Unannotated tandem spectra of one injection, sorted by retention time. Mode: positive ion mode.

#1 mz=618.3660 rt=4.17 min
strong (>30%): 131.087 136.055 140.071 198.973 199.112 233.073 302.120 315.180 322.088 339.180 339.197 391.140 402.706 408.134 423.058 447.018 465.140 490.233 520.241 537.218 547.251 573.150 575.195 586.832 600.249 608.427 615.700
medium (5-30%): 86.100 173.081 244.151 301.119 328.197 349.175 419.139 455.297 504.112

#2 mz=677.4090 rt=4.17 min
strong (>30%): 375.406 633.429
medium (5-30%): 275.046 367.171 369.039 432.524 434.115 492.174 524.717 527.114 546.227 551.178 588.251 597.600 598.125 623.228 624.553 633.381 634.438 634.457 642.367 643.137 645.310 646.800
weak (<5%): 243.166 421.236 433.178 473.107 501.184 507.218 549.202 560.286 577.861 591.067 605.451 645.354

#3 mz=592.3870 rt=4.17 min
strong (>30%): 131.076 287.060 412.108 460.985 525.286
medium (5-30%): 141.091 145.049 175.129 192.098 192.159 206.048 244.046 287.047 287.135 318.068 323.081 339.145 341.243 351.115 351.132 352.212 388.916 391.056 392.204 438.146 459.124 461.562 469.959 493.261 500.729 522.207 529.980 531.188 544.291 551.094 574.202

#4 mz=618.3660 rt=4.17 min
strong (>30%): 114.054 116.075 198.047 207.984 218.078 253.158 268.115 275.101 283.021 285.102 345.153 347.034 353.095 361.212 377.136 379.358 405.158 419.160 424.267 443.277 466.932 486.157 489.284 493.156 496.129 497.096 498.280 498.963 522.235 529.218 557.181 561.217 573.274 576.297 600.407 602.078

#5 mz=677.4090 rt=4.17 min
strong (>30%): 633.428
medium (5-30%): 129.033 140.064 317.158 318.169 320.126 344.116 487.063 491.227 517.274 546.100 563.075 569.320 592.608 598.355 605.438 616.755 633.460 634.280 634.429 634.460 642.856
weak (<5%): 215.138 231.094 268.068 279.093 297.139 391.101 441.133 491.207 515.815 534.094 613.212 617.171 641.282 660.198

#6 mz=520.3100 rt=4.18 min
strong (>30%): 89.061 133.087
medium (5-30%): 134.094 177.112
weak (<5%): 73.066 87.046 90.059 127.081 131.073 134.087 142.128 159.058 175.096 178.119 179.130 197.128 221.131 221.143 222.147 223.156 223.169 239.154 246.133 265.176 283.181 284.110 358.223 363.130 413.198 437.184 445.023 448.258 474.088 503.308 504.305 520.314

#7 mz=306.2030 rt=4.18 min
strong (>30%): 166.121 224.161 224.174
medium (5-30%): 81.048 83.088 96.085 106.076 108.083 109.092 114.105 123.086 125.039 125.101 131.095 142.067 149.022 151.038 154.122 162.097 163.123 164.040 165.126 166.135 167.134 175.060 187.099 189.129 207.122 215.114 220.070 225.164 231.095 248.140 261.174 265.080 271.143

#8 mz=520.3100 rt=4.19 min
strong (>30%): 89.061 133.086
medium (5-30%): 177.113
weak (<5%): 87.043 87.046 131.077 132.073 134.088 175.095 178.109 219.126 221.139 265.161 312.239 503.188 503.308 504.299 504.328

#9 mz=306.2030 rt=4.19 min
strong (>30%): 166.127 224.166
medium (5-30%): 96.085 107.024 108.082 122.101 123.082 125.041 148.108 159.004 163.125 167.071 176.113 189.035 189.094 193.003 207.114 207.159 244.137 248.209 291.068
weak (<5%): 89.058 96.075 109.080 117.082 119.090 123.076 125.030 145.032 153.843 161.061 164.129 206.084 217.051 232.127 254.209

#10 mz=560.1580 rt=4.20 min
strong (>30%): 255.069 348.126 354.123 360.125 391.083 422.147 444.149 445.117 462.160 463.157 480.158 481.152 498.171 498.187 498.206 543.178
medium (5-30%): 128.070 255.062 312.170 320.150 329.151 367.091 374.160 379.127 381.218 388.112 421.154 440.130 441.135 463.135 479.259 480.182 481.179 488.303 542.162 542.177

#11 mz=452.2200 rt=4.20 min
strong (>30%): 100.115 109.066 111.057 112.117 123.052 147.048 149.074 151.111 163.040 167.078 184.064 184.073 185.084 195.079 237.037 261.066 265.151 285.095 288.131 298.154 314.060 314.079 320.108 326.214 351.100 363.164 366.049 388.188 392.211 393.242 397.153 412.063 434.268 435.168 435.261 436.200

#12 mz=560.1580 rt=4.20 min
strong (>30%): 255.060 255.070 378.138 444.148 445.128 480.165 498.168 498.186 542.175
medium (5-30%): 130.053 147.009 147.071 170.112 177.117 194.120 209.076 241.084 295.079 301.059 318.120 320.191 348.134 352.224 377.247 388.149 390.226 420.159 427.138 440.124 440.146 445.154 462.142 465.261 469.030 498.203 499.176

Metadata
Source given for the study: cover crops
Preparation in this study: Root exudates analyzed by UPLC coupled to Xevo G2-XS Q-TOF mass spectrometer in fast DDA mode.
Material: root exudate
Title: CoverCrop RootExudates LCMS/MS DDA
Keywords: cover crops
Accession: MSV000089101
